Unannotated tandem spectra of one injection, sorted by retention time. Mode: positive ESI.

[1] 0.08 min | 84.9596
69.9336 (67%) 69.9620 (4%) 73.4201 (14%) 84.9600 (100%)

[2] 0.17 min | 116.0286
60.9858 (100%) 61.0203 (4%) 61.0469 (1%) 62.9819 (38%) 63.0155 (2%) 70.0657 (10%) 72.0797 (11%) 72.9352 (9%) 72.9885 (15%) 73.0925 (6%) 84.9571 (6%) 84.9667 (1%) 96.8781 (1%)

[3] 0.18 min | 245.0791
113.9061 (7%) 124.8745 (16%) 124.8974 (2%) 138.9584 (4%) 147.1937 (9%) 157.8973 (40%) 174.9530 (16%) 184.9223 (10%) 185.9102 (100%) 185.9853 (5%) 199.8502 (35%) 204.9017 (33%) 206.8836 (38%) 209.8710 (12%) 210.1771 (4%) 210.2293 (3%) 210.8688 (50%) 210.9307 (3%) 216.7890 (23%) 220.8705 (47%)

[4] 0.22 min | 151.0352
60.0025 (25%) 66.0192 (89%) 67.0208 (59%) 67.0530 (3%) 68.9828 (100%) 69.0490 (5%) 70.1018 (6%) 78.9526 (55%) 78.9798 (7%) 81.0462 (8%) 83.9488 (55%) 104.9565 (10%) 111.0081 (20%) 135.0261 (33%)

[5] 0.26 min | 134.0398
60.9867 (81%) 61.0251 (12%) 62.0145 (29%) 62.9804 (58%) 75.0010 (48%) 75.0258 (5%) 86.0179 (54%) 86.0431 (5%) 92.8990 (8%) 118.9194 (100%) 118.9774 (2%) 119.0318 (35%) 119.0726 (3%)

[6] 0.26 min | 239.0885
84.9613 (100%) 133.9086 (38%) 133.9309 (8%) 140.0044 (17%) 176.9044 (61%) 176.9609 (8%) 181.9123 (51%) 181.9586 (3%) 192.1181 (5%) 194.9607 (20%) 198.9297 (21%) 205.9018 (16%) 211.9991 (8%) 221.0669 (74%) 223.8736 (65%) 223.8881 (55%) 223.9318 (2%)

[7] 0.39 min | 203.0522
72.9374 (18%) 82.0105 (18%) 84.9356 (77%) 84.9580 (55%) 96.9610 (100%) 97.0041 (5%) 114.9686 (61%) 133.9145 (66%) 164.9404 (29%) 178.0650 (51%) 178.1013 (3%)

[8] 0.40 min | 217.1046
83.0451 (40%) 83.0979 (2%) 111.0452 (26%) 111.9119 (19%) 113.9052 (28%) 113.9645 (16%) 118.9018 (10%) 133.9221 (30%) 146.0670 (42%) 155.0723 (65%) 155.1119 (6%) 181.0100 (26%) 181.0664 (3%) 187.8856 (41%) 187.9365 (2%) 198.9281 (100%) 198.9800 (5%) 200.9330 (39%) 200.9613 (3%) 202.8646 (22%) 214.9474 (9%)

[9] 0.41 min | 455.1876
316.3161 (8%) 319.2886 (45%) 334.8287 (17%) 342.2957 (45%) 342.3698 (2%) 350.3192 (5%) 367.8401 (20%) 374.2406 (35%) 380.4599 (10%) 401.1708 (9%) 408.3453 (24%) 410.8100 (19%) 410.8444 (10%) 411.7849 (7%) 422.7444 (2%) 437.7652 (6%) 450.0526 (16%) 455.1895 (100%)

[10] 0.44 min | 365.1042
86.9086 (19%) 90.9759 (86%) 186.0447 (67%) 186.0841 (8%) 186.1009 (4%) 252.8473 (25%) 274.8487 (20%) 277.2982 (54%) 301.8094 (35%) 301.8396 (33%) 305.1281 (12%) 305.3033 (41%) 305.3486 (5%) 322.9143 (16%) 327.8437 (100%) 327.9225 (4%) 329.8450 (36%) 339.8275 (3%) 352.0777 (5%)

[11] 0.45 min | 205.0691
66.9826 (83%) 91.9047 (20%) 100.9347 (5%) 104.0709 (100%) 130.9058 (62%) 132.1736 (32%) 137.9391 (37%) 137.9634 (10%) 188.9363 (85%) 188.9647 (11%) 202.8460 (33%)

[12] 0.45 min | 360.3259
222.1657 (44%) 233.8606 (75%) 256.8702 (97%) 271.1061 (9%) 301.8235 (100%) 301.8709 (7%) 323.8403 (14%)

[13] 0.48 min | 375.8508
89.0761 (34%) 96.9585 (5%) 97.0568 (6%) 153.9882 (6%) 231.1209 (100%) 260.8956 (31%) 262.0928 (33%) 267.7141 (3%) 298.8667 (37%) 303.2609 (23%) 360.8848 (43%)

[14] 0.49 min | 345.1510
97.0278 (61%) 132.9038 (19%) 136.0596 (100%) 136.1026 (3%) 136.1248 (3%) 136.1674 (4%) 178.0738 (62%) 178.0969 (13%) 178.1454 (2%) 214.8348 (18%) 219.2785 (16%) 264.8370 (59%) 274.8518 (27%) 275.2940 (20%) 275.3100 (10%) 286.8925 (15%) 286.9235 (28%) 287.3070 (11%) 287.7957 (27%) 305.8135 (28%) 328.0238 (4%) 345.1534 (22%)

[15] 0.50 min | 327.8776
93.9894 (44%) 94.0078 (11%) 112.0055 (23%) 177.0610 (100%) 177.1007 (9%) 200.1336 (29%) 201.0896 (18%) 224.8636 (30%) 266.8780 (55%) 268.1592 (21%) 281.2468 (39%) 281.9852 (16%) 289.8061 (60%) 310.2376 (15%) 314.8196 (30%)

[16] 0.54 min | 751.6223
84.9876 (6%) 269.9331 (4%) 276.1586 (8%) 388.3554 (9%) 483.2408 (12%) 531.0462 (16%) 600.7972 (43%) 632.3479 (100%) 632.4551 (6%) 649.0251 (48%) 655.6069 (65%) 655.6887 (5%) 675.6136 (69%) 675.7206 (4%) 676.7232 (7%) 690.6637 (6%) 696.8777 (18%) 700.5565 (46%) 715.6293 (16%) 733.5744 (9%) 734.5474 (8%) 735.4921 (7%)

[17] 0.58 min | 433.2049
155.0704 (100%) 211.2221 (7%) 211.2345 (5%) 238.7962 (5%) 285.8159 (17%) 301.1203 (14%) 302.8061 (15%) 329.8185 (11%) 331.8276 (16%) 355.8188 (34%) 357.8057 (4%) 362.7662 (51%) 362.8169 (8%) 362.8453 (4%) 365.7988 (14%) 367.7894 (29%) 377.3072 (34%) 392.7209 (18%) 399.7386 (26%) 414.6853 (18%) 431.0145 (9%) 433.2013 (27%)

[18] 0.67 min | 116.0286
60.9862 (100%) 61.0183 (2%) 61.0305 (2%) 70.0652 (57%) 70.9410 (21%) 70.9571 (13%) 70.9796 (68%) 71.0106 (5%) 71.0429 (2%) 71.9293 (42%) 72.9855 (81%) 73.0093 (6%) 73.9816 (3%)

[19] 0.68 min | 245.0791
114.0045 (4%) 120.0056 (7%) 130.8856 (28%) 132.8861 (47%) 134.9845 (11%) 158.8891 (59%) 165.9076 (43%) 175.0409 (12%) 185.9062 (16%) 188.0885 (12%) 209.8330 (65%) 209.8735 (100%) 209.9117 (10%) 210.2647 (4%) 212.8643 (10%)

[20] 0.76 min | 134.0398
60.9855 (100%) 61.0170 (5%) 61.0305 (2%) 64.9314 (4%) 64.9960 (55%) 65.0290 (3%) 75.0010 (69%) 92.9005 (14%) 95.0087 (41%) 95.0261 (9%) 118.9173 (36%)

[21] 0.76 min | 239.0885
88.9761 (97%) 89.0249 (3%) 97.9356 (33%) 169.8919 (4%) 172.8604 (61%) 172.9208 (5%) 178.9390 (46%) 198.9249 (80%) 198.9787 (4%) 212.8664 (39%) 223.0582 (100%) 223.1593 (4%) 230.0422 (5%) 234.1962 (9%)

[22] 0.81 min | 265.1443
69.9446 (9%) 139.0090 (21%) 152.9219 (85%) 191.0563 (61%) 198.9457 (14%) 200.8367 (74%) 203.0585 (25%) 204.0605 (13%) 205.0163 (21%) 232.0863 (23%) 232.9308 (15%) 234.0797 (92%) 234.1015 (100%) 234.1482 (7%) 235.1938 (8%) 236.0957 (34%) 236.2924 (28%) 259.0778 (79%) 259.0949 (68%) 261.1131 (8%) 263.1259 (62%) 265.1433 (29%)

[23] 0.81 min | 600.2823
164.0551 (47%) 164.0850 (5%) 210.8673 (28%) 246.1186 (9%) 247.9316 (15%) 332.7982 (29%) 414.9710 (6%) 443.0686 (10%) 469.7968 (4%) 487.6865 (26%) 511.6769 (20%) 526.4595 (6%) 546.1539 (59%) 546.2600 (4%) 567.6335 (4%) 574.1857 (4%) 582.2726 (100%) 582.5895 (3%) 582.6510 (5%) 583.1182 (10%) 583.2705 (18%) 597.6025 (5%)

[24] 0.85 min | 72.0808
71.9287 (25%) 72.0801 (100%) 72.1172 (5%) 72.4280 (2%)

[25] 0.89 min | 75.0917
66.2271 (100%)

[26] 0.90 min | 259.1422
84.0810 (78%) 112.1100 (54%) 113.9096 (100%) 133.0211 (58%) 136.0623 (77%) 140.8685 (64%) 144.0192 (65%) 145.0252 (50%) 155.0235 (51%) 157.0271 (42%) 157.8956 (64%) 183.0402 (94%) 183.9108 (25%) 185.0349 (28%) 185.0592 (58%) 186.9219 (25%) 214.8239 (41%) 230.8753 (22%) 233.8028 (20%) 238.0790 (28%) 257.1252 (28%) 259.1446 (23%)

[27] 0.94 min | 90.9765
61.0604 (89%) 66.8178 (100%) 86.4068 (49%)

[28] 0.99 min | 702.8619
80.9464 (43%) 90.9761 (83%) 206.8890 (71%) 216.9186 (100%) 226.9503 (81%) 335.1190 (31%) 344.8630 (35%) 354.8925 (42%) 384.7632 (43%) 392.7871 (63%) 430.6980 (96%) 430.8736 (35%) 431.8829 (29%) 450.7527 (28%) 460.7833 (28%) 499.0938 (22%) 508.7115 (53%) 510.7042 (75%) 518.8166 (26%) 528.3076 (22%) 636.6494 (25%) 658.1734 (31%)

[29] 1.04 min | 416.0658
88.9209 (8%) 205.2289 (5%) 280.0917 (100%) 321.7293 (16%) 406.3346 (7%)

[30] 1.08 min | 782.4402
80.9472 (38%) 146.0388 (14%) 151.8685 (29%) 196.8649 (26%) 198.8624 (89%) 256.8158 (24%) 258.8129 (19%) 314.3101 (14%) 343.9264 (24%) 430.6978 (50%) 432.6868 (52%) 434.6852 (39%) 488.6550 (14%) 548.6198 (43%) 548.8209 (21%) 550.6073 (26%) 604.5715 (36%) 606.5710 (62%) 608.5641 (36%) 608.9583 (14%) 666.5211 (100%) 668.5129 (96%)

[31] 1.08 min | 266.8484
83.0385 (15%) 90.9764 (100%) 90.9998 (12%) 91.0165 (5%)

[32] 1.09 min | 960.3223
224.0625 (14%) 268.8455 (100%) 422.4050 (5%) 514.3886 (5%) 595.6110 (9%) 619.8065 (25%) 642.7852 (37%) 733.2787 (27%) 776.4445 (20%) 778.4534 (36%) 784.4435 (46%) 786.4214 (28%) 865.6217 (14%) 883.0583 (16%) 943.4730 (29%) 947.6879 (18%)

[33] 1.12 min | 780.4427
80.9485 (54%) 82.9430 (58%) 254.8194 (80%) 256.8216 (53%) 374.7346 (47%) 428.8399 (20%) 430.6933 (21%) 432.6896 (59%) 546.6130 (69%) 548.6005 (75%) 548.7456 (18%) 604.5660 (42%) 606.5703 (48%) 608.5569 (26%) 662.5323 (100%) 664.5222 (53%) 666.5228 (83%) 667.0359 (19%) 722.4960 (22%) 722.7197 (22%) 778.4347 (18%) 780.4489 (32%)

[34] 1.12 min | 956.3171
80.9467 (61%) 82.9431 (50%) 138.9052 (57%) 150.0307 (15%) 256.8193 (14%) 432.6841 (71%) 548.6102 (21%) 615.7116 (28%) 666.5169 (19%) 780.4370 (64%) 780.8428 (27%) 780.8810 (25%) 781.7459 (17%) 781.7989 (14%) 782.4363 (100%) 782.7597 (18%) 782.8469 (20%) 784.2874 (13%) 784.4513 (100%) 786.4230 (30%) 890.5074 (25%) 956.3112 (48%)

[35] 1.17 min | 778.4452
80.9463 (44%) 198.8619 (28%) 256.8180 (22%) 312.7744 (14%) 314.7779 (33%) 428.7003 (23%) 430.6992 (28%) 432.6906 (45%) 488.6553 (27%) 490.6528 (16%) 510.1285 (12%) 544.6173 (82%) 546.6153 (97%) 547.3284 (10%) 548.6067 (64%) 604.5726 (24%) 662.5189 (16%) 662.9476 (12%) 664.0852 (16%) 664.5247 (100%) 722.4867 (37%) 778.4554 (11%)

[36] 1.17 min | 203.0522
71.0732 (100%) 84.0816 (73%) 112.1107 (84%) 151.0646 (4%)

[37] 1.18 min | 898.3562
80.9465 (100%) 109.8993 (21%) 254.8210 (21%) 430.6938 (33%) 484.5208 (27%) 511.3315 (17%) 550.6098 (34%) 551.0125 (11%) 610.5574 (39%) 664.5226 (17%) 666.5211 (61%) 722.4785 (18%) 751.9113 (20%) 764.9319 (14%) 780.4412 (33%) 782.4497 (19%) 783.0722 (9%) 783.2648 (11%) 783.3043 (11%) 784.4354 (13%) 785.8763 (21%) 791.5913 (14%)

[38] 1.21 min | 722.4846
80.9471 (49%) 138.9037 (14%) 184.8507 (19%) 252.3155 (17%) 254.8237 (46%) 256.8170 (48%) 258.8156 (43%) 292.0623 (12%) 314.7754 (21%) 372.7355 (100%) 374.7307 (13%) 427.1253 (19%) 428.6893 (34%) 430.6895 (31%) 432.7055 (13%) 490.6562 (28%) 490.9493 (10%) 491.5558 (11%) 550.6090 (30%) 601.0770 (12%) 606.5624 (59%) 606.6084 (13%)

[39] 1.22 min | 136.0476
80.9494 (100%) 80.9660 (16%) 81.0492 (12%) 81.0707 (4%) 121.0855 (22%)

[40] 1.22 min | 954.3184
80.9474 (24%) 196.8669 (9%) 512.5974 (19%) 548.6021 (14%) 562.0357 (6%) 606.5563 (12%) 664.5334 (5%) 666.5236 (17%) 724.9450 (6%) 778.4465 (45%) 779.9781 (15%) 780.4408 (77%) 782.4409 (100%) 783.1002 (5%) 784.4276 (20%) 784.5445 (15%) 784.7357 (6%) 785.3821 (11%) 837.1228 (11%) 837.1566 (6%) 848.3632 (6%) 897.5516 (10%)

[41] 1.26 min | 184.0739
87.1002 (100%) 119.9708 (19%) 120.1112 (8%) 184.0758 (99%)

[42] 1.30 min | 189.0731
60.0818 (52%) 60.0913 (18%) 107.0630 (11%) 138.0617 (10%) 139.1061 (10%) 143.9792 (32%) 155.0267 (41%) 184.9033 (16%) 189.0746 (100%)

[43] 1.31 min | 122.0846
67.0400 (5%) 80.0478 (34%) 81.0690 (100%) 81.1060 (4%) 108.0681 (48%)

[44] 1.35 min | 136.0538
78.1041 (23%) 79.0202 (100%) 80.9472 (65%) 80.9741 (11%) 110.1078 (26%)

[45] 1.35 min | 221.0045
62.9799 (62%) 63.0142 (3%) 84.9212 (25%) 106.0839 (50%) 111.0464 (6%) 130.9255 (25%) 130.9528 (4%) 134.8593 (31%) 163.0381 (75%) 163.0778 (9%) 163.1116 (5%) 165.0543 (100%)

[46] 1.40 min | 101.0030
60.0801 (100%) 60.0970 (10%) 98.9210 (33%)

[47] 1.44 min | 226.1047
141.1002 (100%) 149.9877 (3%) 164.0168 (9%) 169.0940 (47%) 169.1580 (3%) 212.1743 (22%)

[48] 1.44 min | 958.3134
80.9478 (90%) 82.9453 (59%) 198.8561 (16%) 199.0621 (17%) 251.9574 (14%) 428.7011 (20%) 547.8496 (19%) 550.6076 (15%) 604.5781 (18%) 604.6133 (11%) 664.5195 (52%) 666.5262 (34%) 668.5124 (10%) 679.6772 (15%) 778.4334 (26%) 780.4385 (75%) 782.4359 (65%) 784.4411 (100%) 785.5823 (10%) 786.4368 (37%) 858.3390 (11%) 958.2992 (16%)

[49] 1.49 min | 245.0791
72.0789 (70%) 85.0280 (64%) 98.0932 (33%) 158.1755 (15%) 175.1185 (100%) 175.1650 (8%)

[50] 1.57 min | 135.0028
93.0681 (100%) 93.1056 (6%) 119.0328 (35%) 122.0915 (54%) 122.1559 (2%)

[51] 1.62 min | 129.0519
68.9965 (62%) 69.0446 (4%) 71.9274 (44%) 84.0447 (100%) 84.0723 (10%) 84.0951 (3%) 90.9016 (45%)

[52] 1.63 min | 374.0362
62.9812 (10%) 80.9478 (100%) 80.9864 (4%) 80.9991 (2%) 82.9434 (22%) 135.0008 (10%) 140.9010 (4%) 197.0551 (2%) 198.8643 (5%) 238.9980 (5%) 260.0365 (6%) 277.0153 (2%) 293.0293 (2%) 297.2565 (3%) 299.0032 (5%) 299.0349 (1%) 322.0373 (6%) 323.0371 (16%) 338.9197 (5%) 340.0471 (14%) 341.0446 (5%) 374.0357 (37%)

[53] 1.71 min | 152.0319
109.0534 (100%) 109.0793 (15%) 109.0987 (41%) 118.8714 (3%)

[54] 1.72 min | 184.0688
67.0728 (8%) 86.0955 (25%) 87.0977 (86%) 98.9626 (22%) 124.0769 (81%) 124.0981 (12%) 124.9364 (35%) 124.9692 (6%) 124.9979 (78%) 125.0214 (10%) 127.0254 (20%) 129.0515 (38%) 184.0715 (100%)

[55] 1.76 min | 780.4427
80.9469 (27%) 372.7337 (20%) 428.6955 (34%) 430.6890 (72%) 431.9843 (28%) 432.6948 (37%) 436.6837 (43%) 488.6546 (30%) 512.0004 (18%) 546.5929 (32%) 548.6122 (53%) 548.7460 (19%) 548.8613 (24%) 550.6062 (55%) 606.5572 (20%) 608.5574 (26%) 662.5267 (20%) 664.5317 (38%) 666.5248 (100%) 667.8203 (17%) 692.6262 (23%) 780.4440 (40%)

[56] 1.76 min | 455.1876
81.0282 (15%) 131.8621 (11%) 142.9817 (26%) 148.8233 (24%) 164.1567 (18%) 210.0780 (14%) 226.0429 (42%) 255.8314 (13%) 277.2421 (28%) 455.1844 (100%)

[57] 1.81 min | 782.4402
80.9456 (68%) 80.9524 (34%) 196.8622 (27%) 256.8203 (47%) 393.3252 (20%) 430.6967 (13%) 432.6918 (22%) 473.9016 (14%) 546.6105 (18%) 548.6060 (48%) 550.6066 (33%) 606.5627 (51%) 608.5640 (85%) 664.5162 (17%) 665.0452 (15%) 666.5201 (100%) 668.5298 (21%) 724.4818 (26%) 725.0742 (18%) 726.4695 (35%) 749.0447 (31%) 780.4466 (66%)

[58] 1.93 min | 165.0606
88.9879 (8%) 95.0497 (100%) 95.0921 (2%) 119.0464 (13%) 122.0943 (19%) 122.1297 (1%) 130.9027 (3%) 156.0991 (2%)

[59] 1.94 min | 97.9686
64.4305 (66%) 69.0310 (100%) 81.1049 (36%) 85.3707 (83%)

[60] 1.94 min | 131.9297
69.0698 (100%) 75.0011 (2%) 86.0953 (94%) 87.0996 (22%) 90.0519 (6%) 90.0692 (2%) 90.9033 (36%)

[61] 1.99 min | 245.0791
145.0693 (27%) 152.0480 (3%) 170.0477 (100%) 170.1051 (3%) 193.0823 (68%)

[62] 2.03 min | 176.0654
60.9298 (13%) 70.0682 (55%) 70.0872 (13%) 70.0986 (5%) 84.0424 (27%) 91.0539 (100%)

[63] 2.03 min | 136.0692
79.0533 (100%) 91.5848 (19%) 93.0452 (40%) 120.6534 (13%) 123.3508 (18%) 131.8754 (9%)

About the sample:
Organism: Homo sapiens
MS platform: 6540 Q-TOF LC/MS
Time: 16 h
Material: MAIT cells (CD161+ TCR Va7.2+), intracellular extract
Treatment: IL-12/IL-18 cytokines
Title: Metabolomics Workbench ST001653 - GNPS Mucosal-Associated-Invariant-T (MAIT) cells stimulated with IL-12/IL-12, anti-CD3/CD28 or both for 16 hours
